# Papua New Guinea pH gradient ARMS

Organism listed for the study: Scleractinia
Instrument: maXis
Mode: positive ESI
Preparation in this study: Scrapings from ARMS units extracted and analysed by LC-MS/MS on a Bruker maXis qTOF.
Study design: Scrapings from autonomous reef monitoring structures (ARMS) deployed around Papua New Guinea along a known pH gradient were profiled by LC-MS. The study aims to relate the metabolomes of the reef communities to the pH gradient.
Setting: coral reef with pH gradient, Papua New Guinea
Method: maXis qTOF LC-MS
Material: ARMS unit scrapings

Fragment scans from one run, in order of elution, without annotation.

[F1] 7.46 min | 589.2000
{587.476, 7}
{586.896, 10}
{586.362, 6}
{553.863, 8}
{531.274, 8}
{521.340, 7}
{509.316, 14}
{508.309, 44}
{507.307, 100}
{507.196, 6}
{506.298, 8}
{505.279, 7}
{492.932, 7}
{454.298, 7}
{453.141, 7}
{439.245, 11}
{341.168, 6}
{325.263, 6}
{317.253, 7}
{307.664, 7}
{289.177, 6}
{267.213, 7}
{233.081, 6}
{226.957, 6}
{225.140, 6}
{222.120, 6}
{193.084, 6}
{174.136, 7}

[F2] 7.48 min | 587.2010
{584.887, 6}
{566.269, 5}
{509.316, 6}
{508.307, 41}
{507.306, 100}
{506.309, 7}
{505.291, 8}
{442.365, 6}
{439.245, 7}
{437.265, 5}
{413.279, 5}
{381.254, 6}
{358.227, 5}
{336.190, 7}
{335.190, 8}
{329.214, 6}
{324.214, 6}
{303.053, 6}
{295.154, 5}
{281.172, 5}
{278.160, 6}
{273.179, 11}
{249.149, 5}
{206.152, 5}
{189.169, 6}
{149.092, 6}
{135.005, 6}
{122.104, 6}

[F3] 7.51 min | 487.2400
{485.276, 12}
{428.246, 14}
{427.242, 26}
{386.242, 11}
{385.237, 45}
{368.234, 8}
{325.216, 34}
{304.231, 15}
{303.233, 28}
{286.222, 19}
{285.220, 100}
{274.240, 8}
{257.224, 15}
{231.023, 8}
{211.144, 12}
{203.175, 9}
{197.129, 10}
{192.185, 14}
{191.182, 27}
{189.123, 12}
{175.148, 13}
{161.092, 10}
{149.091, 13}
{147.082, 18}
{146.101, 9}
{137.137, 11}
{123.078, 12}
{107.088, 14}

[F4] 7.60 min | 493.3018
{491.352, 26}
{481.384, 20}
{476.329, 19}
{475.318, 37}
{452.331, 24}
{451.346, 19}
{449.341, 32}
{433.341, 24}
{429.199, 19}
{381.254, 20}
{341.207, 30}
{340.200, 40}
{340.070, 18}
{329.348, 25}
{288.920, 22}
{271.121, 18}
{255.178, 20}
{253.002, 23}
{239.139, 20}
{222.144, 23}
{189.123, 20}
{187.075, 72}
{177.122, 24}
{176.116, 100}
{119.008, 19}
{108.056, 23}
{98.979, 21}
{95.084, 19}

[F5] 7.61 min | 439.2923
{437.298, 71}
{437.230, 79}
{379.317, 77}
{378.283, 67}
{377.320, 71}
{375.173, 76}
{341.212, 68}
{337.235, 69}
{331.232, 65}
{284.206, 64}
{259.235, 79}
{259.167, 72}
{259.097, 64}
{257.156, 71}
{220.929, 82}
{219.099, 68}
{204.188, 72}
{201.167, 87}
{189.158, 64}
{177.128, 74}
{171.118, 69}
{147.120, 100}
{145.100, 68}
{124.014, 67}
{122.102, 79}
{121.101, 82}
{110.100, 64}
{109.104, 82}

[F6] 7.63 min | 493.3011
{475.310, 40}
{458.243, 22}
{455.253, 26}
{449.332, 34}
{405.178, 23}
{388.328, 22}
{387.211, 18}
{375.235, 24}
{363.288, 22}
{341.204, 29}
{340.200, 64}
{337.279, 25}
{272.017, 20}
{269.152, 21}
{255.165, 18}
{229.103, 20}
{217.153, 18}
{190.161, 21}
{188.069, 22}
{187.073, 56}
{185.132, 21}
{181.079, 26}
{177.113, 28}
{176.115, 100}
{175.106, 20}
{165.096, 22}
{151.077, 25}
{145.009, 26}

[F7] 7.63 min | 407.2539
{405.214, 49}
{375.220, 51}
{333.271, 61}
{331.087, 77}
{323.229, 50}
{309.177, 65}
{295.200, 72}
{295.151, 86}
{283.063, 54}
{281.169, 100}
{274.134, 52}
{271.242, 68}
{239.025, 61}
{231.180, 48}
{229.196, 54}
{215.169, 65}
{204.071, 56}
{203.960, 60}
{191.126, 55}
{189.161, 53}
{161.100, 53}
{160.122, 55}
{150.134, 70}
{137.064, 81}
{135.113, 92}
{135.076, 50}
{121.101, 60}
{91.056, 55}

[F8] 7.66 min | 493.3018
{491.382, 30}
{455.334, 26}
{451.317, 23}
{448.303, 24}
{441.123, 25}
{429.154, 23}
{424.156, 24}
{390.185, 26}
{369.238, 31}
{354.141, 24}
{345.158, 25}
{340.213, 34}
{340.184, 46}
{329.131, 30}
{313.253, 30}
{299.198, 24}
{291.262, 27}
{283.077, 24}
{255.137, 23}
{235.134, 33}
{232.092, 39}
{194.126, 30}
{187.078, 22}
{176.116, 100}
{165.095, 25}
{137.099, 26}
{136.061, 29}
{109.064, 33}

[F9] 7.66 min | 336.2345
{334.209, 6}
{333.224, 5}
{329.199, 13}
{311.681, 6}
{311.242, 7}
{311.190, 18}
{295.188, 11}
{293.182, 29}
{259.139, 6}
{243.092, 6}
{225.133, 10}
{224.177, 8}
{224.127, 100}
{219.096, 7}
{210.106, 6}
{206.152, 6}
{195.083, 6}
{195.064, 12}
{182.117, 6}
{178.063, 6}
{168.143, 7}
{164.112, 6}
{161.058, 7}
{152.107, 7}
{142.074, 9}
{137.054, 7}
{110.072, 6}
{107.082, 6}

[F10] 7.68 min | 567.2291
{557.278, 49}
{550.258, 62}
{549.249, 98}
{538.246, 56}
{524.272, 100}
{523.267, 71}
{495.339, 43}
{466.305, 58}
{464.236, 45}
{449.227, 46}
{435.315, 56}
{388.202, 44}
{385.146, 42}
{380.407, 47}
{376.061, 43}
{362.167, 79}
{319.177, 42}
{297.957, 44}
{289.163, 45}
{279.153, 42}
{255.172, 54}
{241.066, 42}
{238.155, 68}
{209.137, 46}
{207.110, 42}
{158.963, 54}
{129.096, 42}
{128.062, 46}

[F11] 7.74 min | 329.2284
{246.164, 31}
{237.164, 27}
{211.151, 29}
{201.126, 49}
{199.113, 27}
{187.111, 36}
{169.103, 33}
{161.130, 42}
{159.118, 91}
{147.115, 100}
{147.080, 43}
{145.104, 30}
{143.087, 43}
{141.068, 42}
{135.116, 86}
{133.067, 28}
{131.086, 52}
{129.067, 48}
{123.085, 27}
{121.098, 27}
{119.086, 70}
{117.071, 28}
{109.101, 35}
{109.076, 31}
{107.086, 50}
{105.069, 37}
{105.031, 36}
{92.058, 27}

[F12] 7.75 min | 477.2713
{475.424, 69}
{475.320, 81}
{475.270, 100}
{474.320, 64}
{462.416, 78}
{443.329, 64}
{421.296, 68}
{411.247, 63}
{410.267, 68}
{409.304, 72}
{395.159, 67}
{386.182, 57}
{367.195, 58}
{366.254, 61}
{308.213, 78}
{306.103, 61}
{281.172, 64}
{274.112, 82}
{273.121, 61}
{260.242, 61}
{260.050, 68}
{257.106, 68}
{245.132, 63}
{219.135, 67}
{138.068, 61}
{122.098, 72}
{113.028, 89}
{90.979, 92}

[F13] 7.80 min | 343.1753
{325.181, 53}
{263.094, 59}
{253.132, 43}
{195.067, 44}
{194.045, 48}
{193.053, 60}
{185.049, 67}
{183.071, 48}
{183.031, 65}
{171.118, 42}
{171.033, 43}
{166.033, 72}
{165.018, 44}
{163.047, 50}
{150.107, 41}
{149.091, 41}
{147.118, 77}
{140.013, 100}
{135.118, 44}
{133.105, 40}
{131.014, 40}
{129.993, 44}
{121.103, 42}
{117.071, 73}
{111.984, 41}
{110.974, 89}
{107.084, 40}
{91.055, 41}

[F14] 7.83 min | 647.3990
{571.239, 4}
{566.287, 4}
{561.228, 6}
{527.315, 4}
{405.328, 4}
{403.283, 4}
{364.250, 4}
{362.207, 8}
{361.257, 5}
{361.203, 40}
{349.205, 5}
{347.200, 4}
{346.219, 4}
{345.235, 16}
{345.198, 7}
{344.195, 31}
{344.142, 5}
{343.195, 100}
{341.202, 4}
{327.216, 10}
{286.106, 4}
{277.192, 4}
{252.996, 4}
{221.128, 4}
{203.126, 5}
{188.147, 4}
{144.062, 4}
{99.053, 4}

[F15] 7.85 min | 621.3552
{619.444, 13}
{604.380, 14}
{582.247, 13}
{564.356, 40}
{563.353, 100}
{561.945, 14}
{541.183, 30}
{540.193, 31}
{536.366, 16}
{534.221, 18}
{532.204, 22}
{471.275, 19}
{460.266, 17}
{459.250, 48}
{391.233, 13}
{349.212, 39}
{344.206, 24}
{343.187, 27}
{337.216, 14}
{311.173, 14}
{279.206, 14}
{271.201, 16}
{257.224, 13}
{238.116, 13}
{227.006, 20}
{187.112, 19}
{159.119, 15}
{123.116, 16}

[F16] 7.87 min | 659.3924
{429.274, 38}
{411.272, 45}
{353.220, 25}
{329.213, 50}
{325.210, 25}
{287.177, 46}
{281.194, 33}
{275.176, 26}
{266.199, 27}
{249.167, 38}
{221.132, 36}
{213.128, 63}
{209.136, 50}
{200.158, 30}
{199.146, 28}
{197.134, 36}
{183.116, 29}
{179.102, 38}
{175.161, 25}
{173.098, 29}
{169.106, 34}
{147.121, 41}
{147.081, 45}
{133.100, 37}
{125.094, 28}
{110.107, 26}
{109.102, 100}
{109.064, 39}

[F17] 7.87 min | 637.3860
{635.307, 80}
{634.313, 63}
{575.155, 56}
{548.542, 66}
{546.362, 68}
{545.358, 100}
{515.160, 72}
{446.788, 82}
{436.200, 57}
{433.242, 66}
{376.258, 62}
{349.222, 59}
{337.198, 70}
{337.163, 89}
{329.258, 62}
{328.197, 69}
{325.205, 70}
{317.225, 57}
{316.085, 61}
{282.890, 63}
{281.098, 54}
{259.129, 68}
{224.154, 57}
{189.131, 77}
{173.126, 62}
{137.131, 58}
{121.062, 60}
{109.100, 73}

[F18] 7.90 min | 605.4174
{591.265, 43}
{577.252, 27}
{559.228, 44}
{549.246, 32}
{523.299, 26}
{521.281, 32}
{519.402, 27}
{501.146, 26}
{485.152, 30}
{479.509, 26}
{440.839, 29}
{439.246, 35}
{401.167, 33}
{382.219, 26}
{375.945, 26}
{353.026, 28}
{335.316, 26}
{327.217, 31}
{326.213, 30}
{325.216, 100}
{321.115, 36}
{319.192, 28}
{286.136, 26}
{237.149, 26}
{226.957, 29}
{216.087, 29}
{200.966, 27}
{147.077, 25}

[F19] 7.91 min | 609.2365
{607.401, 9}
{606.904, 27}
{593.268, 20}
{592.263, 60}
{591.260, 100}
{578.262, 15}
{577.250, 20}
{563.285, 8}
{560.231, 22}
{559.236, 31}
{552.249, 10}
{550.257, 14}
{549.242, 13}
{532.242, 20}
{531.237, 34}
{522.377, 8}
{513.247, 9}
{479.231, 10}
{429.229, 8}
{421.239, 9}
{369.204, 12}
{351.252, 8}
{305.163, 11}
{288.169, 10}
{183.099, 10}
{150.063, 9}
{105.070, 12}
{103.017, 9}

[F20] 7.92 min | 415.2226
{413.325, 19}
{413.247, 19}
{395.404, 15}
{372.258, 15}
{369.210, 100}
{351.125, 20}
{349.274, 17}
{349.216, 31}
{345.243, 16}
{313.203, 16}
{307.005, 15}
{293.222, 14}
{271.217, 16}
{271.102, 14}
{255.213, 30}
{243.163, 14}
{229.157, 16}
{181.106, 20}
{175.114, 17}
{150.093, 17}
{147.114, 19}
{141.070, 14}
{135.116, 16}
{133.109, 14}
{123.116, 19}
{123.080, 19}
{121.101, 17}
{97.066, 14}

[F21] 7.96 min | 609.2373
{607.532, 31}
{607.421, 35}
{606.895, 24}
{606.398, 38}
{592.256, 100}
{591.263, 58}
{577.255, 22}
{567.265, 21}
{563.299, 24}
{560.231, 27}
{559.240, 50}
{550.252, 49}
{539.320, 21}
{531.234, 41}
{515.244, 37}
{507.201, 34}
{475.209, 21}
{473.142, 24}
{389.239, 22}
{379.264, 24}
{359.200, 20}
{340.247, 23}
{322.879, 21}
{245.119, 24}
{200.953, 55}
{184.064, 24}
{175.141, 31}
{150.127, 22}

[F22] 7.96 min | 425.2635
{423.279, 79}
{395.262, 85}
{364.041, 80}
{359.219, 80}
{352.301, 69}
{351.297, 95}
{337.196, 62}
{333.282, 75}
{315.095, 56}
{311.288, 77}
{301.144, 75}
{294.116, 66}
{288.920, 82}
{269.159, 98}
{257.102, 85}
{246.064, 67}
{244.917, 74}
{243.166, 80}
{227.143, 74}
{226.191, 56}
{225.046, 70}
{220.931, 100}
{197.051, 93}
{189.014, 72}
{181.157, 61}
{171.008, 75}
{126.894, 87}
{124.900, 80}

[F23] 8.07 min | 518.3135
{516.322, 44}
{516.082, 44}
{515.418, 62}
{515.363, 42}
{498.445, 52}
{498.325, 39}
{476.116, 48}
{475.287, 54}
{458.418, 43}
{450.244, 46}
{449.176, 44}
{445.216, 41}
{437.810, 48}
{394.249, 47}
{382.288, 49}
{356.072, 62}
{345.198, 50}
{339.273, 53}
{313.208, 100}
{251.160, 50}
{243.936, 47}
{228.164, 51}
{226.947, 72}
{221.154, 41}
{210.117, 64}
{159.043, 48}
{158.963, 97}
{107.968, 45}

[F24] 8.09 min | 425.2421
{420.695, 49}
{408.281, 100}
{403.289, 60}
{394.399, 46}
{393.228, 44}
{381.316, 43}
{381.289, 53}
{371.125, 45}
{370.267, 45}
{369.203, 44}
{348.352, 54}
{331.218, 44}
{327.267, 50}
{325.229, 45}
{315.140, 63}
{313.204, 44}
{305.221, 47}
{303.184, 45}
{268.180, 45}
{267.213, 51}
{223.168, 49}
{205.025, 52}
{200.153, 45}
{184.099, 56}
{170.993, 42}
{158.981, 50}
{123.081, 61}
{107.086, 67}

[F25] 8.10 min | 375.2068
{373.245, 41}
{363.175, 35}
{362.187, 74}
{361.194, 35}
{345.205, 53}
{331.203, 44}
{329.236, 36}
{313.200, 36}
{295.198, 52}
{266.124, 28}
{260.145, 32}
{258.191, 34}
{229.055, 23}
{197.182, 17}
{197.123, 50}
{182.094, 70}
{143.017, 42}
{142.019, 38}
{105.073, 100}

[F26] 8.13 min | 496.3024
{494.492, 40}
{494.463, 57}
{494.318, 53}
{481.245, 37}
{474.307, 50}
{453.311, 87}
{453.284, 50}
{437.369, 44}
{437.200, 49}
{427.886, 42}
{427.303, 40}
{426.262, 61}
{425.325, 67}
{412.220, 43}
{411.848, 37}
{406.169, 38}
{400.246, 43}
{381.266, 42}
{364.230, 38}
{363.229, 100}
{293.174, 38}
{288.933, 45}
{230.231, 37}
{226.951, 83}
{186.005, 53}
{173.082, 36}
{132.073, 50}
{95.088, 50}

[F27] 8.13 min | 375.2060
{363.187, 29}
{362.193, 100}
{357.207, 27}
{309.164, 25}
{301.254, 38}
{291.109, 33}
{284.264, 33}
{274.161, 33}
{258.131, 49}
{231.211, 41}
{210.972, 24}
{191.049, 30}
{185.124, 32}
{182.095, 75}
{181.082, 39}
{181.023, 26}
{161.058, 31}
{153.989, 33}
{150.977, 34}
{147.039, 26}
{125.018, 28}
{123.118, 29}
{109.062, 26}
{109.031, 36}
{105.087, 37}
{105.073, 62}
{103.068, 25}
{103.052, 27}

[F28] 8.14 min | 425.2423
{423.309, 44}
{396.339, 43}
{391.229, 55}
{385.288, 48}
{378.226, 63}
{364.231, 49}
{361.244, 58}
{357.174, 67}
{332.224, 36}
{331.214, 58}
{313.201, 100}
{299.134, 38}
{297.213, 65}
{295.189, 54}
{285.127, 44}
{283.094, 49}
{271.103, 54}
{234.189, 56}
{223.154, 60}
{221.940, 33}
{218.920, 47}
{203.178, 49}
{191.107, 52}
{185.054, 63}
{168.107, 33}
{139.038, 55}
{131.089, 38}
{115.071, 35}

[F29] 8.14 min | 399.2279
{397.263, 37}
{381.247, 46}
{379.319, 40}
{357.216, 58}
{353.307, 56}
{340.270, 52}
{327.279, 41}
{309.080, 39}
{297.216, 46}
{287.130, 45}
{287.076, 41}
{280.202, 43}
{275.099, 56}
{243.108, 50}
{200.996, 60}
{194.010, 60}
{161.134, 51}
{158.964, 53}
{150.127, 32}
{137.101, 53}
{133.107, 100}
{129.995, 42}
{118.072, 15}

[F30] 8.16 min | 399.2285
{380.299, 62}
{378.214, 66}
{375.232, 34}
{357.211, 100}
{343.263, 30}
{339.205, 42}
{311.305, 47}
{305.166, 52}
{301.191, 54}
{296.283, 45}
{295.181, 26}
{273.223, 58}
{255.223, 45}
{197.135, 48}
{191.107, 70}
{186.948, 67}
{184.986, 37}
{173.102, 42}
{123.043, 60}

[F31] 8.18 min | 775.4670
{772.523, 13}
{759.975, 13}
{725.128, 12}
{711.054, 11}
{659.226, 14}
{574.158, 12}
{573.276, 13}
{559.187, 14}
{505.248, 12}
{485.191, 12}
{468.176, 13}
{434.211, 13}
{420.899, 15}
{419.296, 12}
{409.142, 11}
{403.310, 12}
{400.249, 45}
{399.804, 19}
{399.253, 100}
{366.303, 19}
{349.307, 11}
{325.990, 18}
{281.205, 11}
{226.948, 11}
{184.069, 15}
{158.966, 17}
{155.075, 14}
{107.968, 15}

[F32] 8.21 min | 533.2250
{531.378, 7}
{531.237, 16}
{518.234, 9}
{517.245, 8}
{516.335, 7}
{516.247, 38}
{515.307, 10}
{515.241, 100}
{514.316, 5}
{514.238, 7}
{513.226, 8}
{505.258, 11}
{504.202, 6}
{503.230, 5}
{500.207, 12}
{489.258, 10}
{487.248, 8}
{477.211, 6}
{471.243, 6}
{463.372, 6}
{331.225, 5}
{317.239, 6}
{295.190, 6}
{291.160, 6}
{285.234, 5}
{247.064, 6}
{239.241, 6}
{107.968, 6}

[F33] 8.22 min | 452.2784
{450.413, 42}
{450.327, 46}
{450.296, 73}
{450.261, 41}
{434.361, 42}
{413.267, 47}
{395.285, 38}
{384.275, 45}
{377.196, 39}
{369.203, 41}
{331.216, 51}
{315.201, 41}
{302.218, 52}
{295.199, 49}
{291.221, 47}
{271.249, 41}
{269.881, 42}
{260.168, 47}
{248.154, 53}
{240.254, 41}
{219.102, 44}
{207.093, 56}
{205.156, 59}
{175.032, 38}
{173.079, 100}
{161.098, 42}
{140.145, 44}
{139.143, 41}

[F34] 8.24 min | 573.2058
{571.404, 4}
{571.237, 6}
{570.538, 3}
{528.353, 3}
{494.336, 4}
{493.324, 10}
{492.319, 39}
{491.315, 100}
{424.253, 4}
{423.249, 15}
{421.268, 5}
{322.176, 3}
{317.194, 3}
{305.229, 3}
{301.211, 10}
{216.091, 3}
{173.085, 4}

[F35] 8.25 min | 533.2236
{531.386, 12}
{531.285, 16}
{531.233, 11}
{517.261, 18}
{516.256, 36}
{515.245, 100}
{512.333, 11}
{506.272, 14}
{503.194, 11}
{489.223, 18}
{488.248, 10}
{391.205, 11}
{363.267, 11}
{357.118, 13}
{331.215, 11}
{315.240, 12}
{309.133, 11}
{297.251, 12}
{295.211, 12}
{295.181, 10}
{279.253, 14}
{258.266, 12}
{253.212, 12}
{239.090, 10}
{192.038, 12}
{189.096, 13}
{171.116, 10}
{125.134, 11}

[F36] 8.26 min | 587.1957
{585.113, 31}
{569.222, 28}
{546.281, 32}
{544.243, 74}
{543.243, 100}
{529.228, 31}
{528.218, 41}
{527.213, 60}
{511.215, 49}
{508.283, 30}
{501.290, 29}
{500.223, 48}
{494.199, 29}
{487.243, 28}
{369.222, 41}
{324.248, 30}
{308.266, 32}
{301.218, 48}
{296.264, 40}
{258.186, 27}
{221.158, 27}
{217.154, 27}
{205.185, 32}
{193.093, 29}
{180.101, 28}
{134.066, 27}
{129.074, 31}
{109.102, 33}

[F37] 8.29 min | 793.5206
{700.393, 69}
{677.731, 66}
{609.150, 73}
{593.373, 66}
{590.144, 79}
{555.266, 66}
{536.251, 71}
{521.150, 97}
{501.842, 77}
{480.251, 90}
{447.905, 85}
{426.258, 84}
{425.272, 76}
{417.299, 95}
{407.382, 66}
{407.277, 85}
{388.274, 69}
{385.921, 76}
{382.936, 89}
{330.907, 69}
{310.927, 92}
{283.014, 79}
{275.201, 100}
{268.964, 95}
{243.943, 74}
{226.948, 100}
{155.106, 79}
{151.109, 76}

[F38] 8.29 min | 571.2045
{569.224, 9}
{568.285, 7}
{553.228, 11}
{549.284, 7}
{528.340, 14}
{527.358, 8}
{493.315, 9}
{492.315, 42}
{492.030, 7}
{491.313, 100}
{425.285, 9}
{424.263, 12}
{423.253, 26}
{422.265, 8}
{421.270, 14}
{367.219, 7}
{341.212, 8}
{316.277, 7}
{305.143, 8}
{277.099, 10}
{235.207, 7}
{201.160, 8}
{201.117, 7}
{200.945, 9}
{185.135, 9}
{175.080, 8}
{158.965, 14}
{139.077, 10}

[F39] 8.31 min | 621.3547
{619.441, 44}
{619.224, 61}
{617.892, 44}
{555.222, 40}
{550.360, 42}
{542.276, 44}
{530.348, 49}
{529.514, 45}
{529.315, 100}
{518.318, 43}
{483.378, 56}
{452.231, 46}
{417.192, 41}
{407.328, 39}
{387.262, 40}
{379.325, 45}
{377.229, 67}
{353.306, 42}
{351.151, 44}
{335.330, 56}
{291.180, 56}
{268.222, 43}
{261.142, 39}
{248.166, 44}
{226.949, 56}
{221.963, 59}
{183.079, 40}
{171.113, 39}

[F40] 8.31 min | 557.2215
{555.306, 59}
{539.355, 76}
{539.254, 100}
{513.287, 69}
{495.242, 51}
{474.198, 53}
{433.241, 51}
{412.021, 53}
{407.296, 57}
{399.247, 83}
{377.231, 53}
{370.240, 55}
{369.211, 52}
{324.895, 64}
{319.110, 60}
{306.276, 53}
{302.138, 51}
{301.225, 63}
{301.088, 65}
{271.279, 58}
{267.932, 76}
{231.089, 55}
{200.946, 52}
{188.144, 65}
{174.078, 69}
{158.156, 66}
{147.106, 63}
{95.086, 57}

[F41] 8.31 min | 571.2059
{569.427, 17}
{569.299, 15}
{569.213, 33}
{527.318, 16}
{495.339, 16}
{493.330, 33}
{492.319, 34}
{491.449, 17}
{491.313, 100}
{451.182, 15}
{439.218, 15}
{434.871, 15}
{390.279, 15}
{384.841, 16}
{378.213, 17}
{315.231, 15}
{308.142, 19}
{293.184, 18}
{289.193, 15}
{277.174, 15}
{255.165, 16}
{217.110, 23}
{215.105, 15}
{211.027, 17}
{205.150, 22}
{173.079, 16}
{169.003, 15}
{134.107, 16}

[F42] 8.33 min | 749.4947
{747.561, 18}
{747.398, 22}
{680.405, 20}
{645.305, 18}
{519.374, 19}
{478.185, 20}
{451.178, 22}
{445.262, 24}
{441.298, 19}
{411.896, 20}
{404.266, 19}
{404.226, 18}
{403.284, 36}
{399.249, 38}
{395.214, 34}
{383.297, 18}
{378.237, 23}
{377.247, 100}
{371.220, 25}
{355.261, 37}
{335.225, 18}
{328.234, 21}
{327.226, 40}
{310.933, 19}
{192.143, 20}
{189.123, 17}
{184.072, 21}
{178.119, 20}

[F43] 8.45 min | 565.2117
{563.217, 23}
{546.359, 23}
{546.141, 23}
{538.272, 26}
{538.240, 22}
{537.247, 53}
{535.229, 28}
{522.250, 25}
{521.251, 38}
{519.229, 27}
{505.230, 24}
{503.241, 52}
{501.226, 28}
{496.831, 22}
{494.257, 22}
{429.317, 22}
{420.226, 25}
{377.241, 24}
{350.199, 24}
{327.928, 25}
{300.934, 23}
{289.185, 23}
{226.948, 100}
{205.152, 36}
{195.108, 22}
{193.095, 31}
{191.032, 25}
{119.088, 25}

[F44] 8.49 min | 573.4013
{571.239, 44}
{570.426, 55}
{524.340, 59}
{509.332, 57}
{505.383, 53}
{504.380, 46}
{495.393, 52}
{487.171, 67}
{476.481, 45}
{458.197, 49}
{404.286, 65}
{329.237, 50}
{326.300, 51}
{320.303, 45}
{316.224, 46}
{315.226, 44}
{283.108, 48}
{260.104, 51}
{230.969, 53}
{226.952, 45}
{202.058, 48}
{200.959, 70}
{195.137, 51}
{173.077, 54}
{161.136, 44}
{161.096, 44}
{117.028, 43}
{107.968, 100}

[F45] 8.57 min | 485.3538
{483.776, 46}
{483.377, 100}
{482.814, 45}
{482.529, 26}
{469.240, 32}
{467.363, 51}
{447.385, 35}
{447.301, 24}
{443.295, 20}
{417.293, 14}
{405.335, 60}
{399.287, 25}
{384.205, 37}
{375.093, 37}
{369.337, 33}
{359.792, 28}
{315.225, 40}
{313.166, 14}
{287.217, 51}
{282.950, 41}
{260.245, 41}
{237.995, 41}
{200.953, 34}
{194.939, 27}
{115.079, 27}

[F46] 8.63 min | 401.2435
{399.300, 10}
{383.328, 14}
{383.297, 6}
{382.316, 9}
{359.264, 11}
{343.046, 12}
{288.237, 10}
{283.281, 8}
{236.922, 10}
{191.170, 6}
{182.050, 5}
{181.045, 13}
{177.132, 10}
{161.096, 11}
{158.958, 8}
{153.049, 15}
{149.019, 15}
{146.104, 13}
{140.043, 12}
{139.037, 100}
{129.993, 10}
{124.049, 17}
{117.032, 12}

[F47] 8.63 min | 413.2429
{411.469, 13}
{411.299, 12}
{410.462, 12}
{392.197, 15}
{391.165, 12}
{372.108, 9}
{370.137, 7}
{367.340, 19}
{353.250, 9}
{344.149, 14}
{289.207, 6}
{219.205, 9}
{215.032, 13}
{182.052, 11}
{181.122, 4}
{181.079, 12}
{181.052, 13}
{177.095, 10}
{161.126, 8}
{150.124, 8}
{140.959, 11}
{140.039, 14}
{139.034, 100}
{123.043, 12}
{121.970, 10}

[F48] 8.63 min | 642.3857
{640.401, 34}
{640.023, 45}
{639.383, 39}
{614.317, 39}
{602.335, 34}
{551.314, 37}
{518.495, 71}
{507.317, 35}
{498.463, 39}
{435.178, 41}
{430.928, 50}
{420.883, 51}
{393.305, 37}
{385.228, 38}
{375.309, 32}
{361.209, 51}
{309.093, 51}
{302.917, 35}
{300.077, 51}
{294.935, 49}
{270.984, 34}
{250.171, 41}
{237.155, 33}
{233.163, 40}
{226.951, 47}
{158.963, 35}
{147.048, 40}
{133.085, 100}

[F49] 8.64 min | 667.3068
{665.513, 19}
{665.419, 22}
{664.916, 23}
{664.497, 27}
{603.870, 27}
{514.889, 18}
{500.958, 17}
{463.315, 17}
{462.321, 17}
{439.148, 17}
{401.270, 82}
{387.242, 22}
{346.164, 57}
{345.166, 100}
{329.196, 17}
{325.965, 20}
{304.253, 17}
{299.205, 18}
{298.277, 18}
{289.150, 19}
{273.157, 21}
{262.920, 19}
{226.961, 38}
{212.104, 24}
{174.940, 21}
{165.086, 20}
{158.967, 24}
{129.990, 21}

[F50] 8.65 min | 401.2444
{399.318, 16}
{396.928, 11}
{340.404, 16}
{328.128, 14}
{311.305, 18}
{311.273, 21}
{283.254, 16}
{272.197, 16}
{255.130, 14}
{210.076, 21}
{194.935, 18}
{181.950, 14}
{181.848, 29}
{181.044, 63}
{173.142, 37}
{161.020, 21}
{155.085, 27}
{153.052, 24}
{139.037, 100}
{123.038, 21}
{116.048, 13}

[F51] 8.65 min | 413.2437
{411.169, 4}
{384.228, 6}
{383.217, 12}
{354.234, 6}
{325.211, 8}
{325.164, 6}
{283.197, 8}
{275.074, 6}
{249.070, 8}
{236.897, 5}
{206.038, 5}
{203.171, 6}
{194.936, 6}
{191.178, 8}
{182.052, 7}
{181.049, 15}
{175.145, 5}
{165.050, 6}
{161.098, 5}
{153.052, 12}
{150.122, 7}
{149.021, 6}
{140.039, 11}
{139.037, 100}
{133.099, 5}
{123.040, 7}
{98.975, 7}
{87.901, 5}
